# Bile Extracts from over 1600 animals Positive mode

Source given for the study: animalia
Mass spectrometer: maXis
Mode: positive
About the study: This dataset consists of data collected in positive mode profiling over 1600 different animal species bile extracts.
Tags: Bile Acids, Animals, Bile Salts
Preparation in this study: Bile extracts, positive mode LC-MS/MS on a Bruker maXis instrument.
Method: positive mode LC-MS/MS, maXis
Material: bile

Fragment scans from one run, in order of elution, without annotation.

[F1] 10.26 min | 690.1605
[mz=690.1572, rel_int=100 | mz=226.9516, rel_int=19 | mz=241.0908, rel_int=17 | mz=361.0175, rel_int=12 | mz=216.9250, rel_int=11 | mz=225.0487, rel_int=10 | mz=360.0178, rel_int=10 | mz=686.4457, rel_int=9 | mz=433.0826, rel_int=8 | mz=363.0297, rel_int=8 | mz=431.0833, rel_int=8 | mz=240.0979, rel_int=8 | mz=239.0891, rel_int=8 | mz=359.0291, rel_int=8]

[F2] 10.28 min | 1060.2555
[mz=1060.2604, rel_int=100 | mz=355.0673, rel_int=18 | mz=239.0951, rel_int=18 | mz=299.0637, rel_int=17 | mz=225.0421, rel_int=14 | mz=356.0695, rel_int=13 | mz=301.0575, rel_int=11 | mz=359.0210, rel_int=10 | mz=240.0986, rel_int=10 | mz=241.0955, rel_int=9 | mz=226.9442, rel_int=9 | mz=357.0665, rel_int=8 | mz=431.0821, rel_int=5 | mz=294.9288, rel_int=5]

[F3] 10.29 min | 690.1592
[mz=690.1546, rel_int=100 | mz=226.9522, rel_int=19 | mz=361.0248, rel_int=14 | mz=239.0942, rel_int=12 | mz=360.0253, rel_int=9 | mz=301.0600, rel_int=9 | mz=432.0659, rel_int=9 | mz=359.0230, rel_int=9 | mz=216.9241, rel_int=9 | mz=431.0878, rel_int=8 | mz=362.0230, rel_int=7 | mz=167.0599, rel_int=7 | mz=362.9241, rel_int=7 | mz=686.4424, rel_int=6]

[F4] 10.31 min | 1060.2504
[mz=1060.2496, rel_int=100 | mz=299.0572, rel_int=20 | mz=355.0653, rel_int=20 | mz=239.0974, rel_int=15 | mz=356.0628, rel_int=14 | mz=226.9503, rel_int=14 | mz=167.0564, rel_int=11 | mz=301.0601, rel_int=10 | mz=357.0702, rel_int=10 | mz=158.9620, rel_int=7 | mz=300.0507, rel_int=6 | mz=359.0267, rel_int=6 | mz=429.0635, rel_int=6 | mz=216.9169, rel_int=6]

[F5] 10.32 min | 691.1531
[mz=689.1560, rel_int=100 | mz=691.1528, rel_int=65 | mz=226.9459, rel_int=22 | mz=216.9136, rel_int=11 | mz=357.0606, rel_int=10 | mz=200.9521, rel_int=8 | mz=689.0133, rel_int=7 | mz=363.0158, rel_int=7 | mz=361.0342, rel_int=6 | mz=688.4692, rel_int=6 | mz=352.8961, rel_int=6 | mz=294.9348, rel_int=5 | mz=200.9313, rel_int=5 | mz=241.0899, rel_int=5]

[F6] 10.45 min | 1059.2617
[mz=1059.2615, rel_int=100 | mz=299.0596, rel_int=27 | mz=239.0964, rel_int=25 | mz=355.0680, rel_int=22 | mz=359.0303, rel_int=17 | mz=429.0876, rel_int=16 | mz=167.0555, rel_int=14 | mz=240.1013, rel_int=12 | mz=356.0704, rel_int=11 | mz=357.0702, rel_int=10 | mz=225.0466, rel_int=10 | mz=300.0639, rel_int=10 | mz=430.0865, rel_int=8 | mz=301.0610, rel_int=7]

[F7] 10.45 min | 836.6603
[mz=226.9535, rel_int=100 | mz=836.6661, rel_int=53 | mz=362.9208, rel_int=31 | mz=158.9658, rel_int=13 | mz=294.9377, rel_int=12 | mz=430.9186, rel_int=11 | mz=216.9242, rel_int=7 | mz=226.8875, rel_int=6 | mz=833.2183, rel_int=5 | mz=566.9189, rel_int=4 | mz=704.6180, rel_int=4 | mz=226.0333, rel_int=4 | mz=363.2260, rel_int=4 | mz=134.9808, rel_int=4]

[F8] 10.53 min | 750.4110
[mz=709.3798, rel_int=100 | mz=711.3813, rel_int=61 | mz=710.3842, rel_int=53 | mz=226.9494, rel_int=20 | mz=709.2767, rel_int=18 | mz=712.3786, rel_int=16 | mz=711.3075, rel_int=9 | mz=713.3829, rel_int=9 | mz=711.2437, rel_int=8 | mz=617.5020, rel_int=7 | mz=709.1678, rel_int=5 | mz=712.3079, rel_int=5 | mz=216.9285, rel_int=5 | mz=158.9637, rel_int=4]

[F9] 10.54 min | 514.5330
[mz=514.5342, rel_int=100 | mz=158.9615, rel_int=20 | mz=283.2693, rel_int=13 | mz=175.0417, rel_int=12 | mz=256.2659, rel_int=11 | mz=175.9528, rel_int=7 | mz=226.9480, rel_int=6 | mz=176.0288, rel_int=6 | mz=116.9971, rel_int=6 | mz=175.0236, rel_int=5 | mz=249.9645, rel_int=4 | mz=175.0020, rel_int=4]

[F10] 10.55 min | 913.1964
[mz=913.1958, rel_int=100 | mz=226.9503, rel_int=23 | mz=299.0628, rel_int=14 | mz=355.0634, rel_int=11 | mz=357.0648, rel_int=9 | mz=270.9795, rel_int=8 | mz=167.0530, rel_int=6 | mz=300.0700, rel_int=6 | mz=200.9577, rel_int=6 | mz=294.9303, rel_int=6 | mz=430.0929, rel_int=6 | mz=301.0504, rel_int=5 | mz=336.9187, rel_int=5 | mz=429.0563, rel_int=5]

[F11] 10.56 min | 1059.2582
[mz=1059.2549, rel_int=100 | mz=239.0942, rel_int=28 | mz=299.0612, rel_int=20 | mz=355.0681, rel_int=19 | mz=226.9487, rel_int=16 | mz=300.0625, rel_int=13 | mz=357.0616, rel_int=12 | mz=167.0532, rel_int=11 | mz=356.0602, rel_int=11 | mz=301.0582, rel_int=11 | mz=360.0297, rel_int=9 | mz=240.0946, rel_int=9 | mz=359.0307, rel_int=9 | mz=225.0378, rel_int=9]

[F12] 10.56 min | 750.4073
[mz=709.3827, rel_int=100 | mz=710.3829, rel_int=52 | mz=711.3824, rel_int=52 | mz=712.3801, rel_int=18 | mz=226.9546, rel_int=9 | mz=712.3293, rel_int=8 | mz=216.9246, rel_int=8 | mz=709.1855, rel_int=7 | mz=693.3617, rel_int=7 | mz=158.9620, rel_int=6 | mz=270.9816, rel_int=6 | mz=134.9965, rel_int=6 | mz=709.2435, rel_int=5 | mz=617.4858, rel_int=4]

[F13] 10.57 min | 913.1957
[mz=913.1893, rel_int=100 | mz=355.0721, rel_int=11 | mz=356.0754, rel_int=7 | mz=299.0631, rel_int=7 | mz=357.0678, rel_int=5 | mz=359.0291, rel_int=5 | mz=223.0634, rel_int=5 | mz=226.9490, rel_int=5 | mz=358.0684, rel_int=4 | mz=361.0279, rel_int=3 | mz=301.0555, rel_int=3 | mz=371.0920, rel_int=3 | mz=300.0562, rel_int=3 | mz=432.0885, rel_int=3]

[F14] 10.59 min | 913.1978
[mz=913.1975, rel_int=100 | mz=355.0729, rel_int=11 | mz=357.0677, rel_int=7 | mz=299.0566, rel_int=7 | mz=223.0600, rel_int=7 | mz=300.0610, rel_int=7 | mz=226.9517, rel_int=6 | mz=359.0275, rel_int=5 | mz=373.0855, rel_int=5 | mz=301.0629, rel_int=5 | mz=356.0690, rel_int=4 | mz=158.9592, rel_int=4 | mz=374.0790, rel_int=4 | mz=225.0477, rel_int=4]

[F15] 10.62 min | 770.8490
[mz=226.9501, rel_int=100 | mz=362.9214, rel_int=13 | mz=158.9625, rel_int=11 | mz=294.9366, rel_int=9 | mz=430.9203, rel_int=7 | mz=514.3135, rel_int=4 | mz=701.5428, rel_int=4 | mz=210.0302, rel_int=3 | mz=592.4215, rel_int=3 | mz=435.1029, rel_int=3 | mz=311.2314, rel_int=3 | mz=156.9895, rel_int=3 | mz=227.9158, rel_int=3 | mz=432.9030, rel_int=3]

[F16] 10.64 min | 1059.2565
[mz=1059.2588, rel_int=100 | mz=355.0688, rel_int=37 | mz=299.0598, rel_int=33 | mz=239.0862, rel_int=21 | mz=356.0686, rel_int=17 | mz=240.0894, rel_int=15 | mz=359.0319, rel_int=15 | mz=167.0555, rel_int=13 | mz=357.0656, rel_int=13 | mz=431.0868, rel_int=12 | mz=301.0587, rel_int=11 | mz=226.9512, rel_int=10 | mz=429.0938, rel_int=9 | mz=295.1068, rel_int=9]

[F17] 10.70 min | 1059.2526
[mz=1059.2571, rel_int=100 | mz=239.0940, rel_int=39 | mz=299.0607, rel_int=38 | mz=355.0637, rel_int=30 | mz=359.0323, rel_int=18 | mz=356.0641, rel_int=15 | mz=429.0829, rel_int=13 | mz=226.9503, rel_int=12 | mz=167.0602, rel_int=12 | mz=301.0562, rel_int=11 | mz=415.0254, rel_int=10 | mz=240.0908, rel_int=9 | mz=361.0228, rel_int=9 | mz=300.0536, rel_int=9]

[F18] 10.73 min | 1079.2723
[mz=1079.2743, rel_int=100 | mz=1077.2740, rel_int=63 | mz=1077.2380, rel_int=59 | mz=226.9554, rel_int=32 | mz=1077.0822, rel_int=9 | mz=216.9194, rel_int=9 | mz=135.0205, rel_int=8 | mz=357.0545, rel_int=8 | mz=158.9523, rel_int=7 | mz=567.8729, rel_int=7 | mz=226.0127, rel_int=7 | mz=270.9726, rel_int=6 | mz=311.0125, rel_int=6 | mz=430.9286, rel_int=5]

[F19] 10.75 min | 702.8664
[mz=226.9511, rel_int=100 | mz=158.9652, rel_int=43 | mz=362.9279, rel_int=16 | mz=294.9385, rel_int=8 | mz=294.9193, rel_int=6 | mz=158.9409, rel_int=5 | mz=226.8751, rel_int=5 | mz=158.9232, rel_int=4 | mz=430.8996, rel_int=4 | mz=292.9688, rel_int=3 | mz=228.9607, rel_int=3 | mz=175.0680, rel_int=3 | mz=227.9262, rel_int=3 | mz=227.9583, rel_int=3]

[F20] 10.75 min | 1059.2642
[mz=1059.2604, rel_int=100 | mz=239.0972, rel_int=46 | mz=355.0723, rel_int=30 | mz=226.9525, rel_int=26 | mz=167.0559, rel_int=25 | mz=299.0603, rel_int=25 | mz=356.0715, rel_int=23 | mz=300.0570, rel_int=18 | mz=357.0653, rel_int=17 | mz=430.0774, rel_int=16 | mz=240.0969, rel_int=13 | mz=429.0873, rel_int=12 | mz=359.0363, rel_int=12 | mz=225.0449, rel_int=12]

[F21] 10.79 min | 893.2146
[mz=226.9541, rel_int=100 | mz=158.9670, rel_int=55 | mz=891.1735, rel_int=15 | mz=891.1161, rel_int=9 | mz=270.9762, rel_int=7 | mz=294.9149, rel_int=6 | mz=705.5894, rel_int=5 | mz=326.9054, rel_int=5 | mz=227.9578, rel_int=5 | mz=484.9501, rel_int=5 | mz=825.5540, rel_int=5 | mz=890.9839, rel_int=4]

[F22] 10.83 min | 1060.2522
[mz=1060.2571, rel_int=100 | mz=226.9515, rel_int=19 | mz=355.0689, rel_int=17 | mz=357.0717, rel_int=17 | mz=239.0927, rel_int=15 | mz=300.0645, rel_int=15 | mz=301.0593, rel_int=12 | mz=356.0737, rel_int=10 | mz=158.9641, rel_int=9 | mz=299.0615, rel_int=9 | mz=295.0984, rel_int=9 | mz=167.0454, rel_int=8 | mz=359.0246, rel_int=8 | mz=240.0959, rel_int=8]

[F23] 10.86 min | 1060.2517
[mz=1060.2548, rel_int=100 | mz=239.0927, rel_int=21 | mz=226.9485, rel_int=15 | mz=299.0639, rel_int=14 | mz=355.0678, rel_int=14 | mz=167.0556, rel_int=12 | mz=357.0582, rel_int=12 | mz=359.0200, rel_int=12 | mz=225.0437, rel_int=12 | mz=301.0442, rel_int=11 | mz=241.0807, rel_int=9 | mz=360.0189, rel_int=8 | mz=356.0729, rel_int=8 | mz=300.0653, rel_int=8]

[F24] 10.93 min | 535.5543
[mz=535.5500, rel_int=100 | mz=268.2979, rel_int=96 | mz=242.2861, rel_int=53 | mz=269.3001, rel_int=22 | mz=243.2915, rel_int=7 | mz=242.2298, rel_int=6 | mz=285.2941, rel_int=4 | mz=269.2535, rel_int=3 | mz=226.9325, rel_int=3 | mz=158.9545, rel_int=3 | mz=155.1196, rel_int=3 | mz=184.9812, rel_int=3 | mz=333.2527, rel_int=3]

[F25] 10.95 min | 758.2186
[mz=299.0581, rel_int=100 | mz=359.0263, rel_int=63 | mz=167.0543, rel_int=46 | mz=239.0937, rel_int=41 | mz=355.0656, rel_int=29 | mz=225.0417, rel_int=29 | mz=300.0613, rel_int=27 | mz=415.0349, rel_int=27 | mz=429.0866, rel_int=19 | mz=301.0584, rel_int=15 | mz=149.0452, rel_int=15 | mz=360.0280, rel_int=14 | mz=281.0475, rel_int=14 | mz=344.9741, rel_int=13]

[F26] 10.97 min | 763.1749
[mz=763.1729, rel_int=100 | mz=299.0569, rel_int=9 | mz=301.0549, rel_int=7 | mz=167.0543, rel_int=6 | mz=300.0615, rel_int=6 | mz=239.0942, rel_int=5 | mz=361.0249, rel_int=5 | mz=359.0232, rel_int=4 | mz=360.0262, rel_int=3 | mz=417.0356, rel_int=3 | mz=355.0695, rel_int=2 | mz=240.0936, rel_int=2 | mz=225.0408, rel_int=2 | mz=302.0607, rel_int=2]

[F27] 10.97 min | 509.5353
[mz=509.5353, rel_int=100 | mz=242.2802, rel_int=33 | mz=214.2514, rel_int=22 | mz=270.3138, rel_int=20 | mz=243.2801, rel_int=7 | mz=271.3224, rel_int=4 | mz=135.0008, rel_int=2 | mz=215.2489, rel_int=2 | mz=313.3104, rel_int=1 | mz=283.2581, rel_int=1 | mz=155.1802, rel_int=1 | mz=215.2196, rel_int=1 | mz=172.9771, rel_int=1 | mz=214.1842, rel_int=1]

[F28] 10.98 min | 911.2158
[mz=911.2123, rel_int=100 | mz=239.0921, rel_int=8 | mz=430.0935, rel_int=7 | mz=226.9526, rel_int=6 | mz=225.0443, rel_int=6 | mz=361.0218, rel_int=5 | mz=356.0667, rel_int=5 | mz=299.0571, rel_int=5 | mz=359.0245, rel_int=5 | mz=355.0651, rel_int=4 | mz=429.0780, rel_int=4 | mz=240.0890, rel_int=4 | mz=431.0877, rel_int=3 | mz=300.0594, rel_int=3]

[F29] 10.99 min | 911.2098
[mz=911.2179, rel_int=100 | mz=355.0605, rel_int=8 | mz=360.0210, rel_int=7 | mz=299.0575, rel_int=7 | mz=239.0908, rel_int=7 | mz=226.9475, rel_int=7 | mz=357.0635, rel_int=6 | mz=359.0273, rel_int=6 | mz=240.0939, rel_int=6 | mz=225.0374, rel_int=5 | mz=301.0540, rel_int=5 | mz=356.0640, rel_int=5 | mz=431.0848, rel_int=4 | mz=909.2059, rel_int=4]

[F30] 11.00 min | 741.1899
[mz=299.0589, rel_int=100 | mz=167.0545, rel_int=81 | mz=359.0173, rel_int=60 | mz=239.0917, rel_int=38 | mz=300.0566, rel_int=20 | mz=240.0971, rel_int=16 | mz=360.0398, rel_int=16 | mz=225.0348, rel_int=15 | mz=415.0395, rel_int=15 | mz=241.0983, rel_int=15 | mz=301.0501, rel_int=15 | mz=285.0116, rel_int=14 | mz=226.9414, rel_int=13 | mz=200.9482, rel_int=13]

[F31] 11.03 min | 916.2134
[mz=913.2127, rel_int=100 | mz=914.2155, rel_int=95 | mz=912.2177, rel_int=45 | mz=916.2155, rel_int=23 | mz=226.9484, rel_int=20 | mz=850.6646, rel_int=15 | mz=914.0573, rel_int=5 | mz=851.6740, rel_int=4 | mz=914.0049, rel_int=4 | mz=912.0172, rel_int=4 | mz=158.9568, rel_int=3 | mz=912.9120, rel_int=3 | mz=850.5894, rel_int=3 | mz=911.9291, rel_int=3]

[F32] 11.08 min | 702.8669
[mz=226.9521, rel_int=100 | mz=158.9628, rel_int=39 | mz=362.9308, rel_int=10 | mz=294.9366, rel_int=9 | mz=298.0279, rel_int=4 | mz=232.2107, rel_int=3 | mz=227.9544, rel_int=3 | mz=294.8857, rel_int=3 | mz=158.9362, rel_int=3 | mz=295.9006, rel_int=3 | mz=288.1293, rel_int=3]

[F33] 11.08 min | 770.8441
[mz=226.9493, rel_int=100 | mz=158.9613, rel_int=19 | mz=362.9226, rel_int=12 | mz=767.1669, rel_int=11 | mz=768.1263, rel_int=8 | mz=227.9516, rel_int=6 | mz=768.1833, rel_int=5 | mz=359.0179, rel_int=5 | mz=430.8860, rel_int=5 | mz=769.1346, rel_int=5 | mz=769.1703, rel_int=5 | mz=294.9265, rel_int=4 | mz=226.8835, rel_int=4 | mz=767.0408, rel_int=3]

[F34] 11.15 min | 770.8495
[mz=226.9519, rel_int=100 | mz=158.9641, rel_int=25 | mz=362.9191, rel_int=16 | mz=294.9377, rel_int=16 | mz=430.9124, rel_int=11 | mz=227.9546, rel_int=10 | mz=768.1824, rel_int=7 | mz=767.1737, rel_int=6 | mz=359.0172, rel_int=5 | mz=508.9608, rel_int=4 | mz=226.8826, rel_int=4 | mz=299.0715, rel_int=4 | mz=311.0295, rel_int=3 | mz=162.0421, rel_int=3]

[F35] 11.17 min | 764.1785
[mz=764.1843, rel_int=100 | mz=226.9509, rel_int=21 | mz=167.0551, rel_int=15 | mz=240.0924, rel_int=11 | mz=299.0615, rel_int=10 | mz=300.0629, rel_int=10 | mz=284.0369, rel_int=10 | mz=361.0227, rel_int=10 | mz=301.0446, rel_int=10 | mz=360.0193, rel_int=9 | mz=241.0893, rel_int=9 | mz=346.9718, rel_int=9 | mz=417.0192, rel_int=9 | mz=359.0183, rel_int=8]

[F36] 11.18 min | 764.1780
[mz=764.1774, rel_int=100 | mz=226.9511, rel_int=22 | mz=301.0522, rel_int=19 | mz=361.0321, rel_int=11 | mz=299.0620, rel_int=10 | mz=158.9608, rel_int=10 | mz=302.0650, rel_int=9 | mz=216.9232, rel_int=8 | mz=167.0473, rel_int=7 | mz=239.0942, rel_int=7 | mz=417.0249, rel_int=7 | mz=270.9685, rel_int=6 | mz=300.0685, rel_int=6 | mz=355.0837, rel_int=6]

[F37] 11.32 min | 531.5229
[mz=531.5247, rel_int=100 | mz=158.9668, rel_int=34 | mz=158.9466, rel_int=14 | mz=529.5417, rel_int=6 | mz=226.9138, rel_int=4 | mz=226.9570, rel_int=4 | mz=465.3717, rel_int=4 | mz=190.9546, rel_int=3 | mz=227.9559, rel_int=3 | mz=312.1580, rel_int=3]

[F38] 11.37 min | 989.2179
[mz=987.2198, rel_int=100 | mz=989.2224, rel_int=99 | mz=226.9502, rel_int=10 | mz=985.2363, rel_int=8 | mz=362.9275, rel_int=7 | mz=357.0734, rel_int=7 | mz=356.0600, rel_int=7 | mz=158.9616, rel_int=7 | mz=987.0416, rel_int=6 | mz=300.0609, rel_int=6 | mz=447.1159, rel_int=5 | mz=355.0544, rel_int=5 | mz=360.0285, rel_int=5 | mz=361.0332, rel_int=5]

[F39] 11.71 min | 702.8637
[mz=226.9518, rel_int=100 | mz=158.9649, rel_int=35 | mz=362.9225, rel_int=13 | mz=298.0325, rel_int=6 | mz=294.9265, rel_int=5 | mz=162.0519, rel_int=5 | mz=227.9552, rel_int=5 | mz=430.9029, rel_int=3 | mz=226.8849, rel_int=3 | mz=313.0034, rel_int=3 | mz=228.9532, rel_int=3 | mz=315.1949, rel_int=3]

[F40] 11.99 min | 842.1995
[mz=839.1971, rel_int=100 | mz=840.1976, rel_int=75 | mz=838.1997, rel_int=50 | mz=842.1945, rel_int=21 | mz=226.9517, rel_int=15 | mz=362.9271, rel_int=3 | mz=430.9171, rel_int=2 | mz=294.9350, rel_int=2 | mz=200.9451, rel_int=2 | mz=838.8505, rel_int=2 | mz=839.8941, rel_int=2 | mz=294.9107, rel_int=2 | mz=838.9586, rel_int=2 | mz=837.9986, rel_int=1]

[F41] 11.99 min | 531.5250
[mz=531.5267, rel_int=100 | mz=158.9629, rel_int=11 | mz=122.9848, rel_int=6 | mz=226.9521, rel_int=4 | mz=172.0349, rel_int=3 | mz=162.0572, rel_int=3 | mz=327.2241, rel_int=3]

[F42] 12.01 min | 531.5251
[mz=531.5283, rel_int=100 | mz=158.9661, rel_int=20 | mz=226.9563, rel_int=4 | mz=256.9914, rel_int=3 | mz=120.0006, rel_int=3 | mz=487.3261, rel_int=3 | mz=344.8372, rel_int=3 | mz=291.2395, rel_int=3 | mz=348.9924, rel_int=3]

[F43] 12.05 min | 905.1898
[mz=226.9498, rel_int=100 | mz=362.9266, rel_int=54 | mz=837.1976, rel_int=49 | mz=838.1917, rel_int=33 | mz=839.2001, rel_int=25 | mz=430.9141, rel_int=24 | mz=294.9372, rel_int=23 | mz=839.1562, rel_int=22 | mz=158.9622, rel_int=14 | mz=840.1867, rel_int=12 | mz=837.0790, rel_int=11 | mz=430.8814, rel_int=9 | mz=838.1194, rel_int=9 | mz=840.1459, rel_int=7]

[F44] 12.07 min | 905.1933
[mz=226.9510, rel_int=100 | mz=837.2023, rel_int=64 | mz=362.9283, rel_int=41 | mz=430.9078, rel_int=33 | mz=838.1968, rel_int=30 | mz=158.9650, rel_int=29 | mz=839.1956, rel_int=29 | mz=294.9377, rel_int=19 | mz=498.9105, rel_int=13 | mz=837.1019, rel_int=13 | mz=839.1313, rel_int=12 | mz=840.2266, rel_int=10 | mz=841.1909, rel_int=8 | mz=840.1588, rel_int=8]

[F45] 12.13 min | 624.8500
[mz=622.0383, rel_int=100 | mz=200.9526, rel_int=24 | mz=216.9228, rel_int=24 | mz=540.0112, rel_int=23 | mz=226.9540, rel_int=22 | mz=158.9694, rel_int=19 | mz=218.9169, rel_int=15 | mz=158.9480, rel_int=14 | mz=623.0516, rel_int=14 | mz=393.9732, rel_int=13 | mz=558.0106, rel_int=12 | mz=286.9403, rel_int=8 | mz=622.9841, rel_int=8 | mz=331.9452, rel_int=7]

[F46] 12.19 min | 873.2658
[mz=226.9505, rel_int=100 | mz=806.4875, rel_int=63 | mz=526.2569, rel_int=27 | mz=362.9164, rel_int=20 | mz=807.5026, rel_int=18 | mz=200.9476, rel_int=16 | mz=158.9635, rel_int=16 | mz=808.4967, rel_int=15 | mz=430.9213, rel_int=12 | mz=807.4457, rel_int=12 | mz=806.4053, rel_int=11 | mz=294.9388, rel_int=9 | mz=430.8929, rel_int=9 | mz=527.2727, rel_int=9]

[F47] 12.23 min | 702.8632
[mz=226.9511, rel_int=100 | mz=158.9627, rel_int=22 | mz=362.9233, rel_int=12 | mz=430.9099, rel_int=6 | mz=227.9557, rel_int=5 | mz=294.9387, rel_int=4 | mz=362.8729, rel_int=2 | mz=184.0772, rel_int=2 | mz=228.9565, rel_int=1 | mz=200.9494, rel_int=1]

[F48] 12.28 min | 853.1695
[mz=853.1741, rel_int=100 | mz=226.9505, rel_int=47 | mz=362.9217, rel_int=14 | mz=200.9504, rel_int=10 | mz=404.8335, rel_int=9 | mz=310.9305, rel_int=9 | mz=226.9128, rel_int=9 | mz=430.9148, rel_int=8 | mz=442.8707, rel_int=8 | mz=378.9129, rel_int=7 | mz=736.8140, rel_int=7 | mz=158.9712, rel_int=7 | mz=551.5094, rel_int=7 | mz=518.3233, rel_int=6]

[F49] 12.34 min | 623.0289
[mz=540.0049, rel_int=100 | mz=623.0300, rel_int=80 | mz=477.9903, rel_int=60 | mz=558.0200, rel_int=52 | mz=475.9967, rel_int=40 | mz=393.9705, rel_int=28 | mz=455.9855, rel_int=26 | mz=541.0045, rel_int=17 | mz=415.9795, rel_int=17 | mz=351.9593, rel_int=16 | mz=373.9601, rel_int=14 | mz=413.9760, rel_int=12 | mz=248.9781, rel_int=12 | mz=289.9454, rel_int=11]

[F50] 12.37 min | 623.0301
[mz=540.0060, rel_int=100 | mz=623.0351, rel_int=80 | mz=477.9851, rel_int=40 | mz=558.0125, rel_int=31 | mz=475.9902, rel_int=28 | mz=413.9712, rel_int=17 | mz=331.9551, rel_int=16 | mz=393.9698, rel_int=15 | mz=455.9864, rel_int=13 | mz=415.9662, rel_int=13 | mz=539.9336, rel_int=11 | mz=351.9558, rel_int=11 | mz=457.9813, rel_int=10 | mz=287.9424, rel_int=9]

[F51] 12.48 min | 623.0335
[mz=540.0059, rel_int=100 | mz=623.0327, rel_int=82 | mz=477.9865, rel_int=33 | mz=558.0136, rel_int=29 | mz=393.9700, rel_int=20 | mz=455.9870, rel_int=17 | mz=475.9922, rel_int=17 | mz=541.0090, rel_int=14 | mz=331.9585, rel_int=13 | mz=413.9814, rel_int=13 | mz=415.9690, rel_int=12 | mz=351.9615, rel_int=8 | mz=311.9466, rel_int=6 | mz=478.9928, rel_int=6]

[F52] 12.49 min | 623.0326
[mz=540.0058, rel_int=100 | mz=623.0312, rel_int=86 | mz=477.9891, rel_int=35 | mz=558.0162, rel_int=28 | mz=455.9856, rel_int=22 | mz=393.9680, rel_int=20 | mz=475.9955, rel_int=18 | mz=413.9760, rel_int=16 | mz=415.9739, rel_int=15 | mz=351.9549, rel_int=12 | mz=541.0041, rel_int=11 | mz=331.9530, rel_int=11 | mz=478.9803, rel_int=7 | mz=289.9452, rel_int=7]

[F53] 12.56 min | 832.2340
[mz=299.0607, rel_int=100 | mz=239.0937, rel_int=69 | mz=355.0731, rel_int=69 | mz=167.0582, rel_int=36 | mz=356.0699, rel_int=35 | mz=359.0277, rel_int=22 | mz=225.0440, rel_int=22 | mz=285.0139, rel_int=20 | mz=373.0744, rel_int=17 | mz=300.0602, rel_int=16 | mz=415.0282, rel_int=14 | mz=357.0609, rel_int=12 | mz=240.0934, rel_int=12 | mz=360.0207, rel_int=11]

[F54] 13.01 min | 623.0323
[mz=540.0065, rel_int=100 | mz=623.0329, rel_int=87 | mz=477.9901, rel_int=41 | mz=558.0187, rel_int=28 | mz=455.9868, rel_int=22 | mz=393.9688, rel_int=20 | mz=475.9932, rel_int=20 | mz=415.9685, rel_int=16 | mz=541.0102, rel_int=14 | mz=413.9754, rel_int=13 | mz=331.9526, rel_int=12 | mz=289.9438, rel_int=9 | mz=351.9614, rel_int=8 | mz=457.9832, rel_int=7]

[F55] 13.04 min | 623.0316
[mz=540.0065, rel_int=100 | mz=623.0314, rel_int=79 | mz=477.9895, rel_int=36 | mz=558.0164, rel_int=33 | mz=393.9694, rel_int=21 | mz=475.9912, rel_int=20 | mz=455.9852, rel_int=18 | mz=413.9792, rel_int=16 | mz=541.0109, rel_int=12 | mz=415.9715, rel_int=11 | mz=331.9541, rel_int=11 | mz=351.9558, rel_int=8 | mz=269.9363, rel_int=6 | mz=457.9837, rel_int=6]

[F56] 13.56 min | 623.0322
[mz=540.0052, rel_int=100 | mz=623.0339, rel_int=90 | mz=477.9897, rel_int=40 | mz=558.0154, rel_int=38 | mz=475.9952, rel_int=25 | mz=393.9703, rel_int=24 | mz=455.9865, rel_int=18 | mz=413.9786, rel_int=16 | mz=415.9707, rel_int=16 | mz=541.0087, rel_int=11 | mz=331.9537, rel_int=9 | mz=351.9606, rel_int=9 | mz=457.9847, rel_int=7 | mz=287.9485, rel_int=6]

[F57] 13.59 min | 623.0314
[mz=540.0064, rel_int=100 | mz=623.0306, rel_int=85 | mz=477.9873, rel_int=40 | mz=558.0173, rel_int=31 | mz=475.9922, rel_int=25 | mz=393.9679, rel_int=24 | mz=455.9886, rel_int=20 | mz=413.9768, rel_int=16 | mz=331.9535, rel_int=13 | mz=415.9712, rel_int=12 | mz=541.0132, rel_int=12 | mz=351.9630, rel_int=9 | mz=289.9418, rel_int=8 | mz=287.9472, rel_int=7]
